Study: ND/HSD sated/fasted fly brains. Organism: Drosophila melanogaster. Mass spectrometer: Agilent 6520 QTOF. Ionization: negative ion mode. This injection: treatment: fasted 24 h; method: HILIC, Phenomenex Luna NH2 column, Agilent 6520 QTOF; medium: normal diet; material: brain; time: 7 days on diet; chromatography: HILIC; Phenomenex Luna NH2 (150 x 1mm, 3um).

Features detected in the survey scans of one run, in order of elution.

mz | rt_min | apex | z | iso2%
248.975 | 20.75 | 7.0e2 | - | -
150.936 | 20.78 | 1.0e3 | - | -
494.938 | 20.80 | 7.5e2 | - | -
413.871 | 20.80 | 6.9e2 | - | -
314.892 | 20.81 | 8.6e2 | - | -
983.989 | 20.81 | 7.0e2 | - | -
254.958 | 20.81 | 6.7e2 | - | -
208.933 | 20.83 | 1.7e3 | - | -
254.911 | 20.83 | 1.1e3 | - | -
134.974 | 20.83 | 6.6e2 | - | -
171.139 | 20.85 | 8.5e2 | - | -
115.079 | 20.85 | 7.0e2 | - | -
233.045 | 20.85 | 6.3e2 | - | -
432.828 | 20.86 | 1.0e3 | - | -
458.832 | 20.86 | 9.1e2 | - | -
123.033 | 20.86 | 7.4e2 | - | -
247.058 | 20.88 | 9.1e2 | - | -
176.982 | 20.88 | 8.4e2 | - | -
174.055 | 20.88 | 6.7e2 | - | -
255.234 | 20.90 | 1.2e3 | - | -
275.089 | 20.90 | 1.0e3 | - | -
371.870 | 20.90 | 8.4e2 | - | -
261.073 | 20.90 | 7.6e2 | - | -
354.854 | 20.91 | 1.1e3 | - | -
137.026 | 20.91 | 8.3e2 | - | -
115.076 | 20.93 | 6.7e2 | - | -
176.931 | 20.96 | 1.4e3 | - | -
956.975 | 20.96 | 8.9e2 | - | -
329.032 | 20.96 | 8.7e2 | - | -
141.017 | 20.96 | 7.1e2 | - | -
181.014 | 20.96 | 6.4e2 | - | -
374.852 | 20.98 | 7.3e2 | - | -
236.915 | 20.98 | 6.6e2 | - | -
401.993 | 21.00 | 8.7e2 | - | -
338.052 | 21.00 | 7.2e2 | - | -
659.950 | 21.00 | 6.6e2 | - | -
135.032 | 21.01 | 7.0e2 | - | -
553.818 | 21.01 | 6.8e2 | - | -
520.999 | 21.01 | 6.5e2 | - | -
562.960 | 21.03 | 1.5e3 | 1 | -
